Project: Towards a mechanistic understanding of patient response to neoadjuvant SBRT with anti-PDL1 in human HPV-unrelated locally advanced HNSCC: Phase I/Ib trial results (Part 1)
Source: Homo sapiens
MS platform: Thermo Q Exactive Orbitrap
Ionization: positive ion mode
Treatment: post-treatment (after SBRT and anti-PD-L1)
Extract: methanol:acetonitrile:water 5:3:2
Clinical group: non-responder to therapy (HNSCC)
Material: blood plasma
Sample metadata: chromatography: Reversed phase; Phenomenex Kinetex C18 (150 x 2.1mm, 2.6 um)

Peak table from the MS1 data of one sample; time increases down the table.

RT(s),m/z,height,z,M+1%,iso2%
222,239.118,4.5e4,-,-,-
222,116.107,2.4e4,-,-,-
222,194.112,2.2e4,-,-,-
222,167.930,2.2e4,-,-,-
222,118.040,2.0e4,-,-,-
222,142.050,2.0e4,-,-,-
222,153.077,7.4e4,-,-,-
222,113.060,4.9e4,-,-,-
222,476.328,4.2e4,-,-,-
222,114.068,3.6e4,-,-,-
222,107.048,3.1e4,-,-,-
222,629.194,2.3e4,-,-,-
222,159.113,1.8e4,-,-,-
222,194.104,1.7e4,-,-,-
222,83.487,4.0e4,-,-,-
222,82.639,3.6e4,-,-,-
222,178.072,2.4e4,-,-,-
222,121.040,1.8e4,-,-,-
223,178.080,1.6e4,-,-,-
223,211.119,1.4e4,-,-,-
223,702.213,9.1e4,1,54,50
223,129.102,2.9e4,-,-,-
223,135.055,2.3e4,-,-,-
223,130.098,1.9e4,-,-,-
223,281.051,1.7e4,-,-,-
223,82.946,7.8e4,-,-,-
223,73.077,3.6e4,-,-,-
223,100.087,2.6e4,-,-,-
223,86.074,1.8e4,-,-,-
223,99.045,1.8e4,-,-,-
224,80.949,1.7e5,-,-,-
224,97.053,4.0e4,-,-,-
224,115.039,1.5e4,-,-,-
224,281.165,1.4e4,-,-,-
225,104.107,2.1e5,-,-,-
225,170.096,1.2e4,-,-,-
226,840.525,2.5e4,-,-,-
227,236.998,2.5e4,-,-,-
227,766.536,1.8e4,-,-,-
227,89.069,2.1e5,-,-,-
227,226.951,2.1e5,-,-,-
227,158.964,1.3e5,-,-,-
227,216.923,1.1e5,-,-,-
227,808.582,3.1e5,1,55,22
227,542.321,1.7e5,-,-,-
227,153.033,1.6e5,-,-,-
227,768.552,1.4e5,-,-,-
227,804.550,1.3e5,1,46,-
227,146.118,1.2e5,-,-,-
227,173.067,1.1e5,-,-,-
227,247.166,8.8e4,-,-,-
227,770.565,7.3e4,1,32,-
227,116.082,7.3e4,-,-,-
227,217.105,5.7e4,-,-,-
227,108.081,5.5e4,-,-,-
227,813.619,5.2e4,-,-,-
227,776.606,3.6e4,-,-,-
227,742.535,3.5e4,-,-,-
227,754.535,3.4e4,-,-,-
228,130.159,2.5e5,-,-,-
228,192.062,2.2e5,-,-,-
228,88.113,2.2e5,-,-,-
228,124.544,1.4e5,-,-,-
228,150.128,7.3e4,-,-,-
228,118.123,5.2e4,-,-,-
228,104.031,2.8e5,-,-,-
228,279.647,2.8e5,-,-,-
228,90.009,2.2e5,-,-,-
228,354.931,2.1e5,-,-,-
228,188.978,2.1e5,-,-,-
228,143.959,2.1e5,-,-,-
228,69.994,2.0e5,-,-,-
228,289.631,1.8e5,-,-,-
228,82.538,1.8e5,-,-,-
228,117.028,1.7e5,-,-,-
228,184.018,1.7e5,-,-,-
228,82.023,1.6e5,-,-,-
228,225.138,1.5e5,-,-,-
228,142.991,1.5e5,-,-,-
228,221.994,1.5e5,-,-,-
228,412.777,1.4e5,-,-,-
228,123.046,1.4e5,-,-,-
228,129.536,1.3e5,-,-,-
228,418.748,1.2e5,-,-,-
228,115.557,1.1e5,-,-,-
228,227.010,9.3e4,-,-,-
228,166.064,7.9e4,-,-,-
228,130.035,7.3e4,-,-,-
228,97.992,2.9e5,-,-,-
228,89.009,2.9e5,-,-,-
228,91.006,2.7e5,-,-,-
228,99.513,2.7e5,-,-,-
228,143.981,2.5e5,-,-,-
228,478.292,2.4e5,-,-,-
228,288.633,2.4e5,-,-,-
228,806.569,2.4e5,1,49,-
228,780.553,2.4e5,1,62,-
228,140.986,2.3e5,-,-,-
228,420.763,2.2e5,-,-,-
228,310.154,2.2e5,-,-,-
228,132.032,2.2e5,-,-,-
228,399.769,2.1e5,2,59,-
228,98.962,2.1e5,-,-,-
228,112.518,2.1e5,-,-,-
228,134.530,2.0e5,-,-,-
228,280.654,2.0e5,-,-,-
228,120.026,2.0e5,-,-,-
228,182.962,1.8e5,-,-,-
228,301.168,1.6e5,-,-,-
228,92.504,1.3e5,-,-,-
228,98.014,1.2e5,-,-,-
228,812.615,1.2e5,-,-,-
228,100.957,1.2e5,-,-,-
228,125.038,1.1e5,-,-,-
228,203.022,1.1e5,-,-,-
229,720.552,3.0e5,1,47,-
229,732.553,2.6e5,1,43,-
229,675.542,2.5e5,-,-,-
229,289.641,2.3e5,-,-,-
229,702.561,2.0e5,-,-,-
229,208.015,1.7e5,-,-,-
229,811.667,1.6e5,1,51,-
229,342.277,1.6e5,-,-,-
229,813.683,1.5e5,-,-,-
229,91.009,1.5e5,-,-,-
229,705.581,1.3e5,-,-,-
229,100.012,1.3e5,-,-,-
229,756.552,1.3e5,1,59,-
229,160.984,1.3e5,-,-,-
229,102.533,1.3e5,-,-,-
229,478.329,1.3e5,-,-,-
229,296.146,1.2e5,-,-,-
229,118.028,1.0e5,-,-,-
229,343.787,1.9e5,-,-,-
229,468.308,1.5e5,-,-,-
229,785.653,1.2e5,-,-,-
229,165.991,1.1e5,-,-,-
229,546.355,7.9e4,-,-,-
230,150.996,2.4e5,-,-,-
230,749.587,2.0e5,-,-,-
230,115.016,2.0e5,-,-,-
230,200.012,1.8e5,-,-,-
230,191.014,1.5e5,-,-,-
230,400.764,1.3e5,-,-,-
230,137.037,1.3e5,-,-,-
230,108.523,1.2e5,-,-,-
230,157.994,1.1e5,-,-,-
230,731.605,9.6e4,-,-,-
230,100.510,7.8e4,-,-,-
230,157.988,2.9e5,-,-,-
230,165.983,2.8e5,-,-,-
230,180.044,2.3e5,-,-,-
230,80.050,2.2e5,-,-,-
230,482.324,2.1e5,-,-,-
230,124.956,1.9e5,-,-,-
230,168.999,1.9e5,-,-,-
230,166.991,1.8e5,-,-,-
230,85.085,1.7e5,-,-,-
230,116.015,1.6e5,-,-,-
230,196.993,1.4e5,-,-,-
230,119.014,1.4e5,-,-,-
230,380.256,1.3e5,-,-,-
230,82.066,1.2e5,-,-,-
230,676.546,1.2e5,-,-,-
230,110.009,1.2e5,-,-,-
230,131.022,1.1e5,-,-,-
230,195.020,1.1e5,-,-,-
230,329.270,1.0e5,-,-,-
230,212.986,9.4e4,-,-,-
230,807.568,8.0e4,-,-,-
230,518.322,7.8e4,-,-,-
230,116.524,2.9e5,-,-,-
230,125.530,1.9e5,-,-,-
230,219.976,1.5e5,-,-,-
230,108.962,1.0e5,-,-,-
230,542.322,1.0e5,-,-,-
230,93.504,8.7e4,-,-,-
231,237.020,2.8e5,-,-,-
231,133.033,2.4e5,-,-,-
231,82.639,9.6e4,-,-,-
231,100.957,6.0e4,-,-,-
231,199.015,1.9e5,-,-,-
231,192.022,1.4e5,-,-,-
231,176.953,1.4e5,-,-,-
231,216.981,1.3e5,-,-,-
231,133.993,1.2e5,-,-,-
231,166.004,1.2e5,-,-,-
231,192.976,1.1e5,-,-,-
231,124.544,9.5e4,-,-,-
231,169.002,8.4e4,-,-,-
231,118.050,5.2e4,-,-,-
231,103.508,5.0e4,-,-,-
232,124.087,3.1e5,-,-,-
232,224.988,2.5e5,-,-,-
232,568.339,1.9e5,1,36,-
232,112.021,1.5e5,-,-,-
232,631.803,1.2e5,-,-,-
232,98.985,1.1e5,-,-,-
232,198.010,9.2e4,-,-,-
232,342.015,8.6e4,-,-,-
